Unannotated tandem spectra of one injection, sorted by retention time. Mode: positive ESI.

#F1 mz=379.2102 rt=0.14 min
    149.023[20]
    154.931[10]
    172.942[10]
    196.944[8]
    214.953[100]
    232.963[8]
    256.965[18]
    256.997[11]
    258.961[38]
    280.093[14]

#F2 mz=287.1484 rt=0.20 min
    59.059[44]
    106.961[30]
    113.055[100]
    116.961[17]
    141.934[25]
    150.121[16]
    166.980[29]
    252.191[23]
    270.202[28]
    270.264[54]

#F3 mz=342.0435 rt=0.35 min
    71.039[15]
    73.035[14]
    88.065[10]
    90.061[11]
    177.044[11]
    179.040[100]
    181.037[97]
    183.034[11]
    287.044[8]
    289.041[8]

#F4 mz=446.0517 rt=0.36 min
    177.043[67]
    179.040[100]
    181.038[20]
    232.044[15]
    283.049[15]
    285.047[57]
    287.044[33]
    338.050[45]
    340.047[47]
    393.050[10]

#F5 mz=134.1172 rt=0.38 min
    56.051[5]
    57.057[4]
    58.064[49]
    70.063[8]
    71.073[5]
    72.079[100]
    74.057[47]
    88.069[7]
    90.088[53]
    98.090[6]

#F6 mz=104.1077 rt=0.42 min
    56.052[1]
    58.068[53]
    59.075[4]
    59.898[1]
    60.084[63]
    104.109[100]

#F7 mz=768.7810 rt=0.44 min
    292.874[36]
    294.872[52]
    332.890[31]
    392.906[80]
    490.829[31]
    572.826[48]
    572.884[29]
    588.804[49]
    670.801[49]
    768.777[100]

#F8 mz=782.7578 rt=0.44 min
    234.916[23]
    292.875[44]
    308.849[61]
    332.895[32]
    488.824[67]
    504.804[36]
    586.803[98]
    602.773[45]
    684.774[36]
    782.757[100]

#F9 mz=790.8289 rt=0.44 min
    234.916[42]
    316.920[90]
    332.892[57]
    414.895[47]
    496.897[59]
    512.873[65]
    594.874[79]
    610.847[67]
    692.853[41]
    790.828[100]

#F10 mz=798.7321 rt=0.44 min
    234.916[32]
    308.848[78]
    332.893[44]
    406.820[24]
    504.799[75]
    528.848[17]
    602.775[100]
    626.826[21]
    700.762[21]
    798.733[55]

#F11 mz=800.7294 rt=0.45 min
    308.848[27]
    310.845[42]
    332.895[34]
    408.819[20]
    504.798[29]
    506.797[66]
    602.777[19]
    604.775[100]
    702.750[29]
    800.734[71]

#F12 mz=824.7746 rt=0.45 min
    234.916[41]
    236.914[20]
    332.892[72]
    334.892[49]
    528.845[40]
    530.842[74]
    626.815[27]
    628.820[100]
    726.796[20]
    824.772[61]

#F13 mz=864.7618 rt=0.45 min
    234.918[21]
    292.875[41]
    308.849[22]
    472.854[31]
    488.828[48]
    570.831[56]
    586.801[41]
    668.799[42]
    766.802[26]
    864.755[100]

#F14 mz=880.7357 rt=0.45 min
    292.877[25]
    308.851[35]
    332.889[28]
    488.828[64]
    504.806[36]
    586.804[82]
    602.777[31]
    684.784[48]
    782.753[65]
    880.731[100]

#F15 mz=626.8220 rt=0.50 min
    136.938[44]
    176.874[30]
    234.915[80]
    270.874[13]
    332.894[100]
    334.867[17]
    430.877[16]
    528.836[54]
    528.866[35]
    566.800[38]

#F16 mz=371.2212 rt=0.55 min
    59.062[5]
    159.034[5]
    242.109[6]
    252.089[5]
    268.261[4]
    326.160[100]
    326.195[4]
    354.172[9]
    354.235[4]
    371.217[37]

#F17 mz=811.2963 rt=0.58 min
    376.256[4]
    414.215[47]
    416.208[3]
    425.135[100]
    425.259[3]
    434.310[27]
    435.312[42]
    436.316[21]
    436.341[5]
    811.292[4]

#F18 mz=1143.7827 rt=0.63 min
    376.259[52]
    393.286[100]
    751.510[32]
    768.536[82]
    1143.785[20]

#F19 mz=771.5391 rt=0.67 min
    376.258[44]
    377.262[98]
    378.265[100]
    379.268[43]
    393.286[19]
    394.289[52]
    395.292[48]
    396.294[23]
    754.519[23]
    771.543[44]

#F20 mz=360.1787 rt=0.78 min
    105.033[35]
    135.119[15]
    163.075[100]
    193.100[15]
    214.952[21]
    221.097[38]
    307.227[25]
    325.240[37]
    325.279[17]
    360.174[55]

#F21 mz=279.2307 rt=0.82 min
    98.976[100]
    149.024[29]
    158.996[62]
    159.032[41]
    177.008[7]
    201.046[54]
    219.018[7]
    219.054[18]
    219.090[7]
    279.232[25]

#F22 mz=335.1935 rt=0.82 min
    59.062[100]
    195.035[17]
    216.954[12]
    232.982[14]
    256.963[19]
    274.937[14]
    274.981[14]
    317.174[12]
    317.212[14]
    318.154[8]

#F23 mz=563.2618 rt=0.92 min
    59.062[13]
    195.036[7]
    369.269[5]
    466.378[23]
    466.408[10]
    483.405[50]
    503.167[6]
    503.196[6]
    546.353[6]
    563.264[100]

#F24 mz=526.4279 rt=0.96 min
    89.061[6]
    133.084[6]
    177.110[3]
    283.184[3]
    327.203[32]
    337.269[4]
    383.149[3]
    383.160[3]
    509.407[18]
    526.426[100]

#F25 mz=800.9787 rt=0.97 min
    279.170[28]
    339.268[9]
    467.316[14]
    580.389[5]
    580.417[7]
    639.372[5]
    653.377[27]
    709.926[40]
    792.469[100]
    800.977[11]

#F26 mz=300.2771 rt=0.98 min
    58.067[30]
    140.144[22]
    209.150[10]
    235.165[11]
    261.179[3]
    263.734[8]
    275.196[3]
    282.246[3]
    283.174[4]
    300.277[100]

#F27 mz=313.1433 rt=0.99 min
    59.061[6]
    65.042[4]
    91.056[82]
    149.023[100]
    149.064[7]
    193.104[6]
    205.085[25]
    295.224[14]
    296.233[8]
    313.140[11]

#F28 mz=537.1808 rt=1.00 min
    116.967[13]
    134.976[3]
    152.990[3]
    195.035[100]
    457.352[1]
    537.182[13]

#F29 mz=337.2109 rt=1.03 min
    59.063[11]
    98.981[7]
    201.044[10]
    216.952[16]
    216.963[8]
    256.964[9]
    277.149[22]
    279.093[55]
    319.191[27]
    337.212[100]

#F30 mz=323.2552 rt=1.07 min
    98.973[8]
    104.993[4]
    141.134[6]
    148.083[3]
    195.037[2]
    262.977[19]
    281.179[5]
    287.237[8]
    305.248[18]
    323.255[100]

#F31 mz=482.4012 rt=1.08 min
    125.000[5]
    133.083[6]
    184.072[100]
    283.172[27]
    299.259[6]
    422.229[8]
    423.133[18]
    465.370[7]
    465.396[6]
    482.403[43]

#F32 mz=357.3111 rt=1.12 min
    59.062[100]
    100.113[2]
    194.881[2]
    256.963[4]
    258.198[3]
    296.942[3]
    321.207[2]
    340.169[2]
    340.250[2]
    357.310[31]

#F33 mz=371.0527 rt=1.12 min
    59.062[70]
    116.967[44]
    195.038[100]
    232.991[10]
    268.269[32]
    310.992[35]
    329.002[17]
    353.271[15]
    354.204[9]
    371.052[88]

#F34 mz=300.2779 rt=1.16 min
    58.067[28]
    127.071[2]
    140.142[22]
    209.150[9]
    235.163[8]
    261.178[3]
    263.732[7]
    275.197[4]
    283.174[4]
    300.277[100]

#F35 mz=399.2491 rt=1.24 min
    100.112[4]
    199.070[20]
    256.964[13]
    265.147[6]
    274.969[3]
    296.295[4]
    299.156[23]
    338.966[35]
    346.264[4]
    399.247[100]

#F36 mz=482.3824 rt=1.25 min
    100.113[23]
    104.106[2]
    125.001[2]
    184.072[63]
    283.177[9]
    285.241[3]
    299.257[2]
    303.254[2]
    464.316[6]
    482.384[100]

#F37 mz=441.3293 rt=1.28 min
    59.063[24]
    59.073[3]
    100.114[4]
    116.970[2]
    149.019[3]
    195.035[14]
    298.940[4]
    320.961[4]
    383.321[6]
    441.333[100]

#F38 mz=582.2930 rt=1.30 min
    162.958[3]
    343.194[3]
    388.278[5]
    483.327[1]
    522.124[1]
    522.160[2]
    523.219[26]
    524.277[1]
    580.417[3]
    582.297[100]

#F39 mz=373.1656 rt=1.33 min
    59.062[3]
    271.937[12]
    291.153[5]
    313.150[8]
    313.175[2]
    337.321[3]
    355.266[14]
    356.121[2]
    357.075[4]
    373.166[100]

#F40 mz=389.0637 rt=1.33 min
    116.967[31]
    134.977[3]
    152.988[2]
    195.035[100]
    329.006[2]
    371.053[20]
    389.061[7]

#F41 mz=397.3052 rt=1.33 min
    59.062[84]
    149.025[100]
    150.026[41]
    195.035[24]
    216.941[40]
    256.964[34]
    262.157[19]
    279.165[39]
    337.099[25]
    380.211[29]

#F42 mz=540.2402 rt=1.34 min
    133.084[3]
    136.929[3]
    179.982[4]
    184.073[3]
    327.207[4]
    343.198[11]
    479.187[64]
    497.188[15]
    538.525[2]
    540.244[100]

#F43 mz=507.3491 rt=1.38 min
    116.969[2]
    142.158[2]
    172.169[5]
    195.036[14]
    313.320[100]
    388.103[2]
    427.349[2]
    449.167[1]
    449.254[1]

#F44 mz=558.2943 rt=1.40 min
    104.109[3]
    162.956[8]
    184.075[8]
    306.139[3]
    432.952[8]
    444.986[6]
    499.215[13]
    522.164[4]
    541.390[6]
    558.291[100]

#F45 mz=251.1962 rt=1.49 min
    121.026[11]
    146.875[25]
    149.024[100]
    149.058[16]
    173.973[14]
    177.057[84]
    193.057[14]
    196.965[25]
    223.984[12]
    233.231[35]

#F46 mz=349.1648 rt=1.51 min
    113.062[5]
    149.028[4]
    267.158[11]
    267.172[7]
    289.152[5]
    289.160[7]
    307.982[10]
    314.921[4]
    331.955[4]
    349.168[100]

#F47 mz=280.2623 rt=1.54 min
    98.976[79]
    149.023[31]
    150.025[37]
    158.997[28]
    159.034[20]
    160.038[16]
    201.046[27]
    202.049[36]
    220.056[19]
    280.263[100]

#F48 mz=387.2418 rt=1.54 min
    195.033[3]
    267.161[100]
    268.170[4]
    285.172[26]
    327.179[22]
    327.219[9]
    328.193[3]
    345.191[5]
    352.261[5]
    352.321[3]

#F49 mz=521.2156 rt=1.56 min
    104.107[22]
    184.073[98]
    185.077[32]
    195.035[67]
    232.982[49]
    293.182[11]
    461.188[100]
    503.322[22]
    503.339[12]
    521.212[21]

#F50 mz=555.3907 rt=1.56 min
    184.070[77]
    267.161[48]
    285.175[12]
    301.211[24]
    495.226[45]
    495.368[30]
    496.249[12]
    497.275[58]
    497.306[20]
    497.338[100]

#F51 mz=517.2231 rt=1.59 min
    217.016[51]
    238.998[16]
    293.175[7]
    299.191[7]
    323.190[23]
    323.199[88]
    457.186[100]
    457.226[11]
    458.232[11]
    517.221[52]

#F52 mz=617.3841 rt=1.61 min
    195.034[4]
    302.210[2]
    339.168[6]
    367.184[2]
    423.250[2]
    519.322[2]
    553.371[8]
    557.233[7]
    557.415[2]
    617.390[100]

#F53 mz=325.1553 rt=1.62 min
    105.071[8]
    190.077[7]
    191.085[23]
    192.091[26]
    203.082[8]
    219.116[16]
    220.085[46]
    221.094[19]
    229.094[12]
    325.158[100]

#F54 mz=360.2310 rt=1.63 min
    81.072[9]
    105.035[25]
    119.084[5]
    163.077[84]
    240.982[10]
    299.197[30]
    300.197[100]
    342.252[6]
    343.160[34]
    360.232[86]

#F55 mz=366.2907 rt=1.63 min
    91.053[8]
    149.023[7]
    274.230[12]
    279.096[5]
    293.179[10]
    308.150[9]
    313.231[4]
    330.308[9]
    349.272[5]
    366.288[100]

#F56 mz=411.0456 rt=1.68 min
    149.022[2]
    217.017[100]
    293.178[18]
    311.189[3]
    351.220[3]
    411.042[19]

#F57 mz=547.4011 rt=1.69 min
    86.097[3]
    124.999[4]
    184.073[100]
    185.076[26]
    232.982[7]
    250.992[2]
    293.178[43]
    311.188[7]
    487.206[30]
    529.346[8]

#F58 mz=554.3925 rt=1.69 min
    104.107[4]
    184.072[19]
    299.197[2]
    300.199[3]
    313.274[1]
    478.327[6]
    496.338[100]
    554.391[11]

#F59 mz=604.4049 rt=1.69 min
    184.073[37]
    485.260[4]
    519.322[1]
    528.345[4]
    544.335[18]
    546.353[100]
    604.409[10]

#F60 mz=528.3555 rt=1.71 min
    104.107[2]
    273.262[2]
    339.290[18]
    345.297[6]
    387.288[21]
    469.288[26]
    485.251[2]
    487.202[4]
    510.301[2]
    528.361[100]

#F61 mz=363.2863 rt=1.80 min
    59.062[16]
    116.969[17]
    149.026[11]
    242.984[10]
    251.057[18]
    271.244[10]
    286.217[12]
    303.249[10]
    346.217[11]
    363.285[100]

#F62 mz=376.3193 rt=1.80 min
    100.113[9]
    245.230[4]
    256.964[6]
    277.077[4]
    315.995[10]
    341.201[4]
    341.265[17]
    341.312[8]
    359.334[3]
    376.318[100]

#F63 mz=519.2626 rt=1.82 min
    104.106[8]
    217.018[100]
    325.226[5]
    325.339[5]
    405.361[4]
    459.239[3]
    459.255[8]
    460.249[30]
    460.273[7]
    519.262[35]

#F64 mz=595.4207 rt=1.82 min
    184.073[23]
    267.164[27]
    293.179[44]
    401.194[95]
    461.192[27]
    475.204[28]
    496.335[23]
    535.224[30]
    535.399[17]
    595.413[100]

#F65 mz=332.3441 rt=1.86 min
    58.068[16]
    91.055[67]
    117.069[4]
    149.060[5]
    205.193[6]
    223.206[7]
    240.268[100]
    297.242[5]
    315.178[4]
    315.251[11]

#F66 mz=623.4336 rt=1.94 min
    184.072[10]
    294.995[12]
    301.137[4]
    319.194[3]
    320.197[4]
    331.195[14]
    343.194[99]
    429.262[100]
    524.360[7]
    563.240[4]

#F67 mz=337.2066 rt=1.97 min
    59.063[35]
    81.067[5]
    83.093[6]
    95.086[5]
    125.105[5]
    201.044[10]
    277.017[18]
    279.090[59]
    319.193[100]
    320.302[54]

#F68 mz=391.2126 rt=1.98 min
    116.965[3]
    149.022[48]
    167.031[7]
    195.032[10]
    197.042[5]
    279.151[7]
    331.193[100]
    349.208[10]
    356.276[7]
    373.064[10]

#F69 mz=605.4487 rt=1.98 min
    217.016[21]
    319.185[2]
    325.166[1]
    325.212[100]
    411.044[15]
    463.343[2]
    464.354[1]
    471.224[4]
    605.448[16]

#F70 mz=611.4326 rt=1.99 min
    104.109[3]
    319.193[16]
    331.194[100]
    337.205[3]
    349.201[8]
    417.165[2]
    417.217[3]
    533.389[4]
    551.187[3]
    611.431[68]

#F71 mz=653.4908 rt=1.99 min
    282.277[1]
    300.287[1]
    325.213[100]
    351.250[30]

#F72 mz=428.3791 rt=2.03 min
    59.062[14]
    100.113[51]
    293.179[37]
    294.181[100]
    307.193[22]
    308.196[56]
    312.188[10]
    326.206[11]
    368.222[31]
    428.377[36]

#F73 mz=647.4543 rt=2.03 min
    184.073[1]
    293.178[15]
    307.193[1]
    311.189[2]
    319.195[29]
    337.204[2]
    367.218[6]
    548.369[1]
    587.434[9]
    647.453[100]

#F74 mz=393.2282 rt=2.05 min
    113.057[6]
    149.022[34]
    217.017[18]
    262.178[33]
    263.174[6]
    263.184[19]
    277.201[12]
    334.178[30]
    335.275[23]
    376.259[100]

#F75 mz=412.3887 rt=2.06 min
    59.063[44]
    100.113[38]
    217.016[91]
    218.018[73]
    232.980[13]
    278.203[16]
    353.262[13]
    377.247[11]
    394.367[9]
    412.388[100]

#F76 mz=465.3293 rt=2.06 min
    59.063[47]
    195.034[3]
    228.963[2]
    293.183[10]
    357.071[4]
    373.100[5]
    405.146[3]
    405.188[10]
    448.314[11]
    465.336[100]

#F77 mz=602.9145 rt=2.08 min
    184.074[3]
    240.102[3]
    293.176[10]
    309.209[6]
    367.216[5]
    383.250[3]
    438.785[100]
    445.193[2]
    492.345[16]
    602.917[10]

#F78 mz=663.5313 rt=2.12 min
    184.074[5]
    311.254[3]
    318.272[5]
    329.273[6]
    330.273[6]
    334.277[3]
    335.223[4]
    335.275[100]
    346.292[3]
    347.292[4]

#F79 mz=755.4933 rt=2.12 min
    293.179[39]
    311.191[4]
    367.215[23]
    425.272[2]
    426.263[8]
    427.234[100]
    603.424[13]
    635.441[2]
    695.481[16]
    755.492[64]

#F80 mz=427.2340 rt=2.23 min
    131.001[1]
    217.019[3]
    232.988[5]
    275.168[1]
    293.179[100]
    307.192[5]
    311.189[14]
    367.213[20]
    410.304[1]
    427.237[66]

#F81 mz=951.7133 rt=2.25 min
    293.178[8]
    367.213[6]
    603.424[4]
    621.413[2]
    623.450[100]
    635.428[2]
    695.462[11]
    831.654[5]
    891.670[3]
    951.711[87]

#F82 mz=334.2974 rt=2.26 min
    57.072[4]
    71.086[4]
    81.071[4]
    95.085[7]
    109.100[4]
    140.068[4]
    207.209[4]
    225.221[28]
    299.257[100]
    317.268[47]

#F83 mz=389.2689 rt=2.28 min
    116.968[28]
    134.977[5]
    149.024[9]
    152.989[2]
    195.036[100]
    329.007[3]
    329.229[2]
    348.252[4]
    371.052[19]
    389.265[77]

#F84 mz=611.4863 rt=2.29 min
    281.177[5]
    293.005[2]
    294.998[2]
    295.193[100]
    313.205[22]
    354.236[2]
    355.217[8]
    491.225[5]
    551.432[94]
    569.443[7]

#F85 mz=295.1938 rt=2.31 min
    56.966[1]
    71.952[1]
    116.967[17]
    117.971[2]
    134.978[2]
    195.034[21]
    196.040[11]
    237.083[18]
    276.983[1]
    295.195[100]

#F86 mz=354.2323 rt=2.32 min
    59.052[24]
    81.075[24]
    100.115[14]
    103.077[23]
    295.195[100]
    295.228[16]
    313.215[23]
    319.257[13]
    319.266[13]
    354.232[22]

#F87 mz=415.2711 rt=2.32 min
    155.069[1]
    281.177[2]
    295.194[100]
    296.194[2]
    303.083[3]
    313.205[18]
    331.210[1]
    355.216[19]
    355.246[2]
    373.224[2]

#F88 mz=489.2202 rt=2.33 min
    195.049[5]
    232.980[39]
    233.972[4]
    250.991[7]
    294.995[80]
    319.190[4]
    385.204[22]
    429.203[12]
    429.246[5]
    489.218[100]

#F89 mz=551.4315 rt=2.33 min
    195.033[7]
    232.988[7]
    295.195[100]
    413.314[9]
    431.173[9]
    431.198[7]
    455.211[9]
    491.203[7]
    491.221[17]
    551.439[63]

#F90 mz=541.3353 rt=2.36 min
    116.966[4]
    177.024[2]
    195.036[23]
    235.079[23]
    328.202[2]
    345.214[1]
    347.220[1]
    373.962[1]
    483.277[19]
    541.332[100]

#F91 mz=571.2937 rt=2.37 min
    133.091[1]
    217.018[100]
    371.227[2]
    377.267[32]
    429.989[2]
    511.126[2]
    511.216[3]
    512.278[2]
    513.271[3]
    571.292[31]

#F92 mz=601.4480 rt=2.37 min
    195.036[10]
    345.209[100]
    363.221[7]
    377.258[1]
    539.224[1]
    540.242[2]
    541.244[13]
    543.308[1]
    584.444[1]
    601.449[34]

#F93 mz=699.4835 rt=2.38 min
    319.195[15]
    333.213[1]
    345.209[28]
    363.219[2]
    375.217[1]
    393.039[2]
    393.150[1]
    393.229[6]
    639.465[4]
    699.479[100]

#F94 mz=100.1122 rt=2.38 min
    53.041[3]
    55.057[100]
    55.080[1]
    83.087[70]
    100.114[52]

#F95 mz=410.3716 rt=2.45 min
    59.063[20]
    113.132[6]
    115.075[5]
    149.023[100]
    167.033[16]
    283.245[7]
    301.251[5]
    336.190[7]
    393.226[23]
    410.368[22]

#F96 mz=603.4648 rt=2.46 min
    321.210[100]
    339.220[16]
    603.465[53]

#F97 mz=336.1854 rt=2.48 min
    116.968[3]
    195.032[4]
    236.053[3]
    237.080[4]
    251.088[4]
    294.999[12]
    314.146[3]
    332.148[2]
    334.173[12]
    336.185[100]

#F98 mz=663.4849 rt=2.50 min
    307.194[6]
    320.185[1]
    321.210[100]
    322.213[1]
    339.220[17]
    381.230[11]
    603.464[88]
    663.485[33]

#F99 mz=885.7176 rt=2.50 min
    321.210[48]
    339.219[9]
    603.466[100]
    885.720[18]

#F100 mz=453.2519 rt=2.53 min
    259.064[4]
    282.164[2]
    307.198[3]
    319.195[100]
    323.221[2]
    333.212[4]
    337.206[10]
    393.233[27]
    423.282[3]
    453.251[35]

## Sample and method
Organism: Homo sapiens
Sample: strain: Huh-7; method: positive mode QTOF; material: cultured liver cells
Title: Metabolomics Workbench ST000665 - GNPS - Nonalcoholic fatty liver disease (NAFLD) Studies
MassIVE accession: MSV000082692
